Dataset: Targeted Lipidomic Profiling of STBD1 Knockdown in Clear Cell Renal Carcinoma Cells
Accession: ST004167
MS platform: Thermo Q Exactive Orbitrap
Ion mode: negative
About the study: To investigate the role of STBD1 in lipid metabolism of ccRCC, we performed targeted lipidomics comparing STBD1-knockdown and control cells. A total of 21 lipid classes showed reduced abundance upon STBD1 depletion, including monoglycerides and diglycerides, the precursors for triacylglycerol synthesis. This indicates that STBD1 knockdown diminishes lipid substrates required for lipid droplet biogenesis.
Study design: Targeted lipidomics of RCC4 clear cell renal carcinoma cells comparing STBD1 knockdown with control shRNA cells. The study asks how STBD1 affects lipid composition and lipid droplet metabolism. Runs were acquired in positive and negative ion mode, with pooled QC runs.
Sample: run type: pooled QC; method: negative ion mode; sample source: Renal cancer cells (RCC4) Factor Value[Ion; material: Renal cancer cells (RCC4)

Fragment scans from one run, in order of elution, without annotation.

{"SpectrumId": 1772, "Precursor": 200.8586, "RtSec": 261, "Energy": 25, "mass_to_charge": [97.0276, 99.9241, 116.8557, 139.0757, 139.1118, 157.0862, 179.2105, 183.1019, 186.8264, 200.8595], "abundance": [23, 19, 10, 16, 45, 10, 12, 23, 12, 100]}

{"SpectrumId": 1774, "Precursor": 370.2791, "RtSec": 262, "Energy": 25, "mass_to_charge": [97.4805, 149.2078, 171.5250, 201.2955], "abundance": [100, 81, 76, 67]}

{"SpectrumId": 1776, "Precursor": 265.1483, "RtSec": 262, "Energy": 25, "mass_to_charge": [143.0665, 219.8451, 251.1788, 265.1487], "abundance": [14, 16, 13, 100]}

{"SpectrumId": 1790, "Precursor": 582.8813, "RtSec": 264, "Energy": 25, "mass_to_charge": [133.8396, 174.9557, 183.0942, 204.1395, 218.9819, 230.0480, 242.9440, 303.0863], "abundance": [23, 75, 25, 23, 29, 26, 100, 30]}

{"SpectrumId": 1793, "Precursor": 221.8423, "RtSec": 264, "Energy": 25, "mass_to_charge": [116.0228, 117.0429, 123.0595, 221.8421], "abundance": [8, 7, 8, 100]}

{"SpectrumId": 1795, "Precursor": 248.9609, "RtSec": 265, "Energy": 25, "mass_to_charge": [112.9843], "abundance": [100]}

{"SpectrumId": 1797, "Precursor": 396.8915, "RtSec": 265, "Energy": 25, "mass_to_charge": [90.9317, 97.8914, 112.9841, 142.1130, 146.9222, 190.0434, 192.9288, 204.0549, 218.7614, 337.2848], "abundance": [19, 19, 29, 21, 100, 20, 80, 21, 25, 21]}

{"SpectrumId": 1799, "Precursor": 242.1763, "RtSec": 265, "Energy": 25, "mass_to_charge": [86.9223, 129.1598, 146.9604, 174.9553, 242.1757], "abundance": [14, 12, 19, 100, 89]}

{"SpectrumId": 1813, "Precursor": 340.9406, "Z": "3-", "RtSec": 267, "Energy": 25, "mass_to_charge": [75.0070, 86.0176, 90.5284, 95.7792, 97.4773, 115.2912, 158.9743, 180.7319, 222.8405, 297.2436, 326.7458], "abundance": [24, 21, 22, 22, 28, 21, 32, 21, 77, 100, 25]}

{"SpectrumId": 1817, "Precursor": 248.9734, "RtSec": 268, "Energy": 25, "mass_to_charge": [112.9842, 248.9731], "abundance": [1, 100]}

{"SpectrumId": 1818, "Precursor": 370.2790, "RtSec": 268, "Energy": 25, "mass_to_charge": [99.9238, 161.9069, 235.2274, 326.2049], "abundance": [100, 62, 57, 64]}

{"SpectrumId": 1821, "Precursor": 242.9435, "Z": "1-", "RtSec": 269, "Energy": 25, "mass_to_charge": [78.8960, 80.0809, 131.1508, 146.9604, 174.9552, 185.1804, 193.7974, 210.2369, 225.1491, 239.7270], "abundance": [4, 4, 3, 30, 100, 5, 4, 4, 5, 4]}

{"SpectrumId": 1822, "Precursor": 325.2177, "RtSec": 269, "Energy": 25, "mass_to_charge": [120.0692, 284.3393, 295.2953, 325.2161], "abundance": [15, 16, 17, 100]}

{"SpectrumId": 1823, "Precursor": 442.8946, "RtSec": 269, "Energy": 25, "mass_to_charge": [79.2469, 85.7824, 94.4170, 97.4758, 102.9553, 134.2532, 154.6574, 180.6140, 197.6496, 248.6059, 428.0714], "abundance": [55, 53, 49, 57, 100, 47, 45, 46, 48, 45, 44]}

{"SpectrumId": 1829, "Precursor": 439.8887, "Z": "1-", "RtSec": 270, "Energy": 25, "mass_to_charge": [91.0809, 99.9171, 235.9266, 262.7065, 354.0623, 354.1023], "abundance": [71, 80, 100, 80, 80, 75]}

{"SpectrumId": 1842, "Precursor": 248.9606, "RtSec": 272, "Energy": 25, "mass_to_charge": [112.9844], "abundance": [100]}

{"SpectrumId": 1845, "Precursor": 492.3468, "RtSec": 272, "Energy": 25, "mass_to_charge": [117.9686, 196.0377, 238.0450, 270.2145, 474.4827, 492.3464], "abundance": [14, 19, 13, 12, 12, 100]}

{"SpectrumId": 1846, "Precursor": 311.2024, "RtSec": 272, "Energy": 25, "mass_to_charge": [97.1142, 115.9128, 146.9598, 149.0956, 174.9553, 250.2428, 311.1983], "abundance": [6, 6, 14, 7, 100, 7, 55]}

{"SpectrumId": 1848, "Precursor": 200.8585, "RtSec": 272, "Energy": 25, "mass_to_charge": [75.0070, 99.9239, 139.1121, 159.1831, 183.1028, 200.8590], "abundance": [11, 16, 35, 9, 20, 100]}

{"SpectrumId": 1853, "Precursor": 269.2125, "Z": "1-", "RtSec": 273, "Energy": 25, "mass_to_charge": [268.7394, 269.1530, 269.1835, 269.2128], "abundance": [20, 12, 14, 100]}

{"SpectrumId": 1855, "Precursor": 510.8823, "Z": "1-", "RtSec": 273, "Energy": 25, "mass_to_charge": [141.0671, 274.8654, 306.9185, 361.4106], "abundance": [97, 97, 96, 100]}

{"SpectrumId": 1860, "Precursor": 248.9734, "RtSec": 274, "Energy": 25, "mass_to_charge": [112.9844, 248.9732], "abundance": [1, 100]}

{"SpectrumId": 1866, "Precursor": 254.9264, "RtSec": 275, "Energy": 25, "mass_to_charge": [78.9570, 186.9401, 189.9773], "abundance": [17, 100, 15]}

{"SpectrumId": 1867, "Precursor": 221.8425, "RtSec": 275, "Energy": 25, "mass_to_charge": [151.1257, 161.8936, 221.8423], "abundance": [7, 9, 100]}

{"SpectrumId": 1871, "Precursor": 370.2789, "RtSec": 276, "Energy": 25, "mass_to_charge": [97.4791, 102.4508, 114.2983, 136.2873, 154.5882, 173.8082, 200.3725, 223.9271, 231.6815, 258.5715, 285.8563], "abundance": [100, 74, 73, 76, 91, 74, 68, 85, 77, 83, 74]}

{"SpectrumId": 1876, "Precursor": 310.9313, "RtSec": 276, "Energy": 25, "mass_to_charge": [146.9602, 174.9551], "abundance": [7, 100]}

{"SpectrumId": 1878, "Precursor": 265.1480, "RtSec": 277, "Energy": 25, "mass_to_charge": [81.2756, 97.4792, 118.6276, 133.8915, 147.6873, 200.9522, 265.1465], "abundance": [12, 13, 13, 13, 14, 12, 100]}

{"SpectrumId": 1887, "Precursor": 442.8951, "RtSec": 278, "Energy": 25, "mass_to_charge": [97.4778, 102.9549, 129.3923, 214.2094, 222.3588], "abundance": [57, 100, 33, 34, 31]}

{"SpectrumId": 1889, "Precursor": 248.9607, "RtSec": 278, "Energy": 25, "mass_to_charge": [112.9843], "abundance": [100]}

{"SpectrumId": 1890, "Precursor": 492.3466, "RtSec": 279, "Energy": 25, "mass_to_charge": [82.0812, 196.0375, 216.9389, 339.8306, 492.3463], "abundance": [9, 15, 9, 9, 100]}

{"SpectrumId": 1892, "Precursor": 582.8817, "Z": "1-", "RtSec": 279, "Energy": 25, "mass_to_charge": [174.9556, 202.0274, 242.9439, 252.0692, 310.9336, 452.7638], "abundance": [82, 27, 100, 23, 29, 27]}

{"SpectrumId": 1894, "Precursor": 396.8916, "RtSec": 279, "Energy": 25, "mass_to_charge": [75.3937, 79.3990, 97.4756, 104.6321, 104.7246, 146.9225, 192.9285, 265.2456], "abundance": [24, 26, 33, 26, 24, 100, 95, 27]}

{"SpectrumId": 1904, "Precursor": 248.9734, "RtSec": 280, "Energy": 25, "mass_to_charge": [112.9844, 248.9732], "abundance": [1, 100]}

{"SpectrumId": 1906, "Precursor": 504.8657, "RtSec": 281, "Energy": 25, "mass_to_charge": [85.0335, 97.4775, 99.4907, 100.1605, 164.9273, 174.9558, 227.4743], "abundance": [67, 77, 67, 66, 95, 100, 83]}

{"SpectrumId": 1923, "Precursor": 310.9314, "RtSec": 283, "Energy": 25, "mass_to_charge": [157.2017, 174.9554, 186.1731], "abundance": [6, 100, 5]}

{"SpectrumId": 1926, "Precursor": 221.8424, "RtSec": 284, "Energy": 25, "mass_to_charge": [162.9855, 178.1967, 221.8423], "abundance": [8, 9, 100]}

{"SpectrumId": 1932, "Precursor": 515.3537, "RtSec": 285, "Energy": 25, "mass_to_charge": [89.0869, 161.1288, 174.9552, 206.8691, 242.9430, 262.8624, 272.1544, 409.8509, 515.3519], "abundance": [11, 10, 68, 12, 34, 12, 12, 11, 100]}

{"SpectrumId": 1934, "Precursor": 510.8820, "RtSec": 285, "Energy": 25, "mass_to_charge": [92.3206, 97.4777, 102.9548, 106.5117, 112.9845, 137.2552, 146.0537, 155.3808], "abundance": [51, 70, 59, 52, 100, 56, 46, 46]}

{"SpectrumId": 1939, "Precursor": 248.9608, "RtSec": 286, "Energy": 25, "mass_to_charge": [112.9844], "abundance": [100]}

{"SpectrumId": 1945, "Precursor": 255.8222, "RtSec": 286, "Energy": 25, "mass_to_charge": [78.9501, 92.0388, 127.9345, 139.0101, 160.0447, 162.0505, 217.8489, 219.8228, 219.8452, 219.8672, 255.8216], "abundance": [1, 1, 2, 1, 1, 1, 2, 2, 100, 3, 9]}

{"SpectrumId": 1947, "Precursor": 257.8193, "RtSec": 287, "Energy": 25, "mass_to_charge": [98.9038, 219.8453, 221.8418], "abundance": [23, 39, 100]}

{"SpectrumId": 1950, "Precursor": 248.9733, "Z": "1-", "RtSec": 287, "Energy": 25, "mass_to_charge": [112.9844, 248.9731], "abundance": [1, 100]}

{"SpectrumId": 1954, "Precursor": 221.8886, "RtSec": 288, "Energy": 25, "mass_to_charge": [100.9509, 162.8385, 221.8884], "abundance": [9, 100, 28]}

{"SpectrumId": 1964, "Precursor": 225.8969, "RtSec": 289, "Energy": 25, "mass_to_charge": [90.1473, 95.6026, 97.4802, 123.9005, 141.9121], "abundance": [38, 39, 44, 100, 81]}

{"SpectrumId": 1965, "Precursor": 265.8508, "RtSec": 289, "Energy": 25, "mass_to_charge": [108.5465, 175.8794, 184.3360, 191.5405, 195.2792, 219.8443, 255.3717], "abundance": [13, 12, 13, 12, 13, 100, 14]}

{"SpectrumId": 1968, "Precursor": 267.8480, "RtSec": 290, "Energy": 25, "mass_to_charge": [100.0623, 172.1590, 221.8419, 225.2405], "abundance": [16, 15, 100, 16]}

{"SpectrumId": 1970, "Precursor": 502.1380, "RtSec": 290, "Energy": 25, "mass_to_charge": [88.9235, 90.9604, 97.2024, 97.4770, 112.5402, 124.3280, 174.6933, 214.6473, 274.8780], "abundance": [65, 65, 63, 100, 69, 66, 68, 80, 64]}

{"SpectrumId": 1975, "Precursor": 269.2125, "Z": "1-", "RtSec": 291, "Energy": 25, "mass_to_charge": [76.9137, 269.2123], "abundance": [7, 100]}

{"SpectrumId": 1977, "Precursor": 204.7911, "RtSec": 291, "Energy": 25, "mass_to_charge": [113.0232, 141.0299, 161.0607, 162.8925, 196.0568, 204.7913], "abundance": [34, 33, 31, 36, 30, 100]}

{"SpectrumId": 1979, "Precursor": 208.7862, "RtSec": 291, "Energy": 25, "mass_to_charge": [184.8932, 204.0490], "abundance": [95, 100]}

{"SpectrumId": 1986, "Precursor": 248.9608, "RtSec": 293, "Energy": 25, "mass_to_charge": [112.9843], "abundance": [100]}

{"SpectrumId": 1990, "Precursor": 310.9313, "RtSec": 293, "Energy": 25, "mass_to_charge": [82.9765, 146.9600, 174.9553], "abundance": [5, 12, 100]}

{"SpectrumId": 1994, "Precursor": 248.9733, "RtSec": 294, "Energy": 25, "mass_to_charge": [112.9844, 248.9731], "abundance": [1, 100]}

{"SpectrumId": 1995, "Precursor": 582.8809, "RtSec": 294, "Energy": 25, "mass_to_charge": [105.0008, 108.9646, 149.0773, 174.9555, 242.9433, 481.4302], "abundance": [29, 34, 31, 100, 77, 31]}

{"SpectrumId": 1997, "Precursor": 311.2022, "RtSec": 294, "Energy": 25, "mass_to_charge": [146.9593, 149.0963, 174.9553, 311.1976], "abundance": [9, 9, 100, 52]}

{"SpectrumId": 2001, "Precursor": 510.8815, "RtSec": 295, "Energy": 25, "mass_to_charge": [84.6104, 97.4746, 97.4809, 102.9551, 107.1903, 120.2286, 131.2061, 261.8815, 486.0989], "abundance": [40, 77, 98, 100, 43, 36, 38, 43, 41]}

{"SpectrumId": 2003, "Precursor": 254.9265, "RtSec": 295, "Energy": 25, "mass_to_charge": [78.9571, 112.9836, 186.9402, 211.1712], "abundance": [15, 16, 100, 14]}

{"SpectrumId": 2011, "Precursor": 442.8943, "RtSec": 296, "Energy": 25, "mass_to_charge": [84.5138, 90.1476, 94.5064, 95.6163, 97.4746, 97.4803, 100.2735, 102.9549, 153.4646, 238.9309], "abundance": [39, 45, 44, 49, 49, 100, 44, 83, 49, 74]}

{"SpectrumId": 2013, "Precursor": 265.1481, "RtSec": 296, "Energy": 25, "mass_to_charge": [97.4758, 97.4811, 98.6366, 102.4815, 128.3296, 219.8449, 265.1475], "abundance": [14, 12, 10, 10, 14, 21, 100]}

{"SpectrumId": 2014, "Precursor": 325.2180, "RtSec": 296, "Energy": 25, "mass_to_charge": [92.9889, 94.0878, 309.7838, 325.2182], "abundance": [15, 15, 14, 100]}

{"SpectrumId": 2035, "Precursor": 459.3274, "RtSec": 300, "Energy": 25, "mass_to_charge": [83.7773, 97.4802, 112.4823, 195.4405, 207.4360, 254.9176, 459.3262], "abundance": [5, 9, 6, 5, 6, 7, 100]}

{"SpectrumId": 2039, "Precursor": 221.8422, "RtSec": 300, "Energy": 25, "mass_to_charge": [86.0204, 162.8387, 184.8767, 221.8421], "abundance": [7, 10, 8, 100]}

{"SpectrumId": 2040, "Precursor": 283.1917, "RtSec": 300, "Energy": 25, "mass_to_charge": [283.1655, 283.1921, 283.2230, 283.2614], "abundance": [55, 100, 33, 73]}
